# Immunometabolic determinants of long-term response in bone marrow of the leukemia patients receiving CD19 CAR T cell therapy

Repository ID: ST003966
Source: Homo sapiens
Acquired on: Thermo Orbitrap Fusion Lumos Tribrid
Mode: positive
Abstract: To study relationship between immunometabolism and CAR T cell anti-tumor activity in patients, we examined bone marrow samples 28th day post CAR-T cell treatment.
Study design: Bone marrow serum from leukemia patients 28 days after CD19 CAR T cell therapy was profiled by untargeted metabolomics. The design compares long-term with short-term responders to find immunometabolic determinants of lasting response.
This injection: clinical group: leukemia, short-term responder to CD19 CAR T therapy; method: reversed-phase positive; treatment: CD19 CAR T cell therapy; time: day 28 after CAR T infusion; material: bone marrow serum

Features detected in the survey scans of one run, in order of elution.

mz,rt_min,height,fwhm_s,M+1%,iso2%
771.533,10.96,1.1e6,12,-,-
733.510,10.96,1.0e6,7,-,-
363.326,10.96,9.0e5,4,-,-
752.559,10.96,7.7e5,8,-,-
390.212,10.96,6.7e5,19,-,-
269.138,10.96,6.5e5,22,-,-
453.319,10.97,3.5e6,3,33,-
413.326,10.97,1.5e6,3,-,-
765.527,10.97,7.6e5,4,-,-
733.911,10.97,7.3e5,4,-,-
328.212,10.97,7.0e5,8,-,-
762.929,10.98,7.2e5,4,-,-
456.787,10.99,9.3e5,3,-,-
449.364,10.99,7.4e5,6,-,-
585.387,11.00,5.2e6,3,73,-
313.274,11.00,3.2e6,3,-,-
573.386,11.00,2.3e6,3,38,-
535.398,11.00,1.9e6,7,-,-
239.237,11.00,1.8e6,3,-,-
215.118,11.00,1.5e6,5,-,-
244.138,11.00,1.4e6,3,-,-
191.996,11.00,1.2e6,3,-,-
442.272,11.00,1.1e6,2,-,-
722.508,11.00,9.9e5,4,-,-
334.223,11.00,8.4e5,21,-,-
448.254,11.00,7.4e5,18,-,-
445.178,11.00,7.1e5,38,-,-
976.669,11.00,6.9e5,3,-,-
512.286,11.00,6.6e5,17,-,-
178.288,11.01,4.7e6,3,-,-
100.014,11.01,2.8e6,65,-,-
397.183,11.01,1.4e6,15,-,-
425.215,11.01,1.4e6,7,-,-
597.891,11.01,1.2e6,3,-,-
141.989,11.01,8.0e5,8,-,-
423.236,11.02,9.6e5,6,-,-
481.278,11.02,8.7e5,4,-,-
441.210,11.02,7.6e5,13,-,-
492.281,11.02,7.3e5,3,-,-
338.166,11.03,4.1e6,3,-,-
778.535,11.03,3.9e6,3,45,-
754.536,11.03,2.7e6,5,49,-
587.549,11.03,2.4e6,6,43,-
381.189,11.03,2.1e6,10,-,-
559.397,11.03,2.0e6,3,-,-
295.116,11.03,1.9e6,6,-,-
451.304,11.03,1.8e6,3,-,-
721.331,11.03,1.7e6,3,-,-
379.192,11.03,1.7e6,3,-,-
463.339,11.03,1.2e6,5,-,-
489.356,11.03,1.1e6,5,-,-
517.387,11.03,1.1e6,11,-,-
341.158,11.03,1.1e6,7,-,-
455.226,11.03,1.0e6,15,-,-
439.194,11.03,1.0e6,7,-,-
483.257,11.03,9.2e5,14,-,-
467.262,11.03,8.8e5,14,-,-
427.231,11.03,8.3e5,4,-,-
386.254,11.03,8.0e5,20,-,-
165.091,11.03,7.8e5,20,-,-
495.257,11.03,6.8e5,15,-,-
339.163,11.03,5.1e6,3,-,-
141.994,11.03,2.4e6,58,-,-
770.368,11.03,2.3e6,3,63,-
731.500,11.03,2.1e6,5,62,-
568.337,11.03,1.7e6,2,-,-
792.552,11.03,1.6e6,4,-,-
100.967,11.03,1.4e6,48,-,-
511.251,11.03,1.1e6,6,-,-
425.179,11.03,9.1e5,8,-,-
467.225,11.03,9.1e5,14,-,-
673.529,11.03,8.4e5,15,-,-
469.241,11.03,8.3e5,13,-,-
369.189,11.03,8.2e5,7,-,-
353.194,11.03,8.1e5,10,-,-
856.584,11.03,7.7e5,5,-,-
752.522,11.03,7.7e5,6,-,-
385.184,11.03,7.6e5,7,-,-
533.382,11.03,7.1e5,8,-,-
353.157,11.04,2.5e6,9,-,-
477.355,11.04,1.7e6,3,-,-
522.597,11.04,1.6e6,3,-,-
509.381,11.04,1.5e6,3,-,-
409.220,11.04,1.2e6,14,-,-
383.168,11.04,1.1e6,6,-,-
379.173,11.04,1.0e6,15,-,-
423.199,11.04,1.0e6,13,-,-
339.142,11.04,9.8e5,7,-,-
395.168,11.04,9.3e5,14,-,-
430.280,11.04,9.2e5,13,-,-
325.163,11.04,9.2e5,7,-,-
409.183,11.04,8.6e5,14,-,-
393.189,11.04,8.3e5,7,-,-
250.144,11.04,8.2e5,11,-,-
407.205,11.04,8.0e5,3,-,-
355.173,11.04,7.8e5,10,-,-
453.246,11.04,7.8e5,8,-,-
365.157,11.04,7.7e5,13,-,-
513.267,11.04,7.1e5,5,-,-
193.122,11.04,7.0e5,29,-,-
339.179,11.04,6.6e5,7,-,-
309.131,11.05,1.5e6,10,-,-
431.352,11.05,1.4e6,8,-,-
461.361,11.05,1.2e6,10,-,-
451.230,11.05,6.9e5,10,-,-
539.283,11.05,6.5e5,12,-,-
539.320,11.05,6.4e5,5,-,-
628.500,11.06,2.0e6,4,47,-
672.526,11.06,1.1e6,6,-,-
596.887,11.06,9.8e5,5,-,-
397.221,11.06,9.3e5,14,-,-
515.245,11.06,8.4e5,3,-,-
499.251,11.06,7.5e5,8,-,-
535.251,11.07,8.2e5,2,-,-
372.751,11.08,2.3e6,2,-,-
584.473,11.08,2.1e6,7,28,-
540.447,11.08,2.1e6,6,-,-
762.025,11.08,1.3e6,3,125,-
257.248,11.08,1.2e6,3,-,-
812.537,11.08,1.2e6,5,67,-
537.890,11.08,1.1e6,2,-,-
750.525,11.09,5.5e6,4,79,-
480.250,11.09,5.4e6,3,32,-
190.001,11.09,4.3e6,5,-,-
718.479,11.09,3.9e6,3,51,-
683.543,11.09,3.8e6,3,37,-
239.237,11.09,3.6e6,5,27,-
380.257,11.09,2.9e6,3,74,-
478.329,11.09,2.8e6,4,47,-
738.525,11.09,2.7e6,4,100,-
689.522,11.09,2.7e6,3,-,-
584.887,11.09,2.5e6,3,-,-
348.311,11.09,2.4e6,2,-,-
523.383,11.09,2.4e6,2,55,-
598.393,11.09,2.4e6,4,33,-
456.287,11.09,1.9e6,4,69,-
738.024,11.09,1.8e6,3,-,-
597.387,11.09,1.8e6,5,93,-
379.757,11.09,1.6e6,3,-,-
799.028,11.09,1.6e6,6,104,-
442.271,11.09,1.5e6,4,50,-
545.889,11.09,1.4e6,4,-,-
572.885,11.09,1.3e6,10,-,-
177.952,11.09,1.3e6,3,-,-
717.482,11.09,1.1e6,2,-,-
428.231,11.09,1.1e6,5,-,-
824.035,11.09,1.0e6,3,77,-
285.909,11.09,1.0e6,3,-,-
441.772,11.09,9.9e5,3,-,-
403.357,11.09,7.3e5,2,-,-
502.332,11.09,7.0e5,4,-,-
501.376,11.09,6.7e5,3,-,-
421.220,11.09,6.3e5,7,-,-
429.229,11.10,3.7e6,3,-,-
358.244,11.10,3.5e6,3,61,-
175.955,11.10,3.3e6,3,-,-
573.386,11.10,3.1e6,5,88,-
750.025,11.10,3.1e6,3,-,-
479.251,11.10,2.7e6,3,-,-
255.646,11.10,2.1e6,4,-,-
811.029,11.10,2.0e6,3,86,-
191.996,11.10,1.7e6,5,-,-
174.957,11.10,1.6e6,3,-,-
396.218,11.10,1.2e6,2,-,-
455.788,11.10,1.2e6,5,-,-
572.378,11.10,1.1e6,5,-,-
244.138,11.10,1.0e6,3,-,-
224.123,11.10,9.9e5,3,-,-
406.212,11.10,9.8e5,2,-,-
214.619,11.10,9.6e5,5,-,-
810.530,11.10,9.4e5,2,-,-
737.519,11.10,8.2e5,4,-,-
232.025,11.10,7.1e5,3,-,-
195.978,11.10,6.8e5,5,-,-
282.279,11.11,5.1e6,3,18,-
457.350,11.11,1.4e6,4,-,-
491.372,11.11,1.1e6,9,-,-
976.670,11.11,9.7e5,5,115,-
112.519,11.11,9.6e5,6,-,-
109.101,11.11,7.4e5,46,-,-
437.215,11.12,1.0e6,16,-,-
523.325,11.12,8.5e5,7,-,-
536.401,11.12,8.0e5,3,-,-
436.400,11.13,1.3e6,7,-,-
504.265,11.13,1.2e6,4,-,-
575.255,11.13,9.1e5,2,-,-
480.426,11.13,8.5e5,5,-,-
178.288,11.14,5.5e6,6,-,-
452.395,11.14,2.6e6,5,31,-
447.347,11.14,1.4e6,6,-,-
765.531,11.14,8.5e5,4,-,-
492.281,11.14,7.1e5,11,-,-
526.430,11.14,6.8e5,3,-,-
122.096,11.15,5.3e6,10,-,-
496.421,11.15,2.6e6,6,-,-
372.252,11.15,1.3e6,8,-,-
484.436,11.15,9.5e5,7,-,-
736.514,11.15,8.1e5,4,-,-
756.728,11.15,8.0e5,5,-,-
354.337,11.15,7.9e5,4,-,-
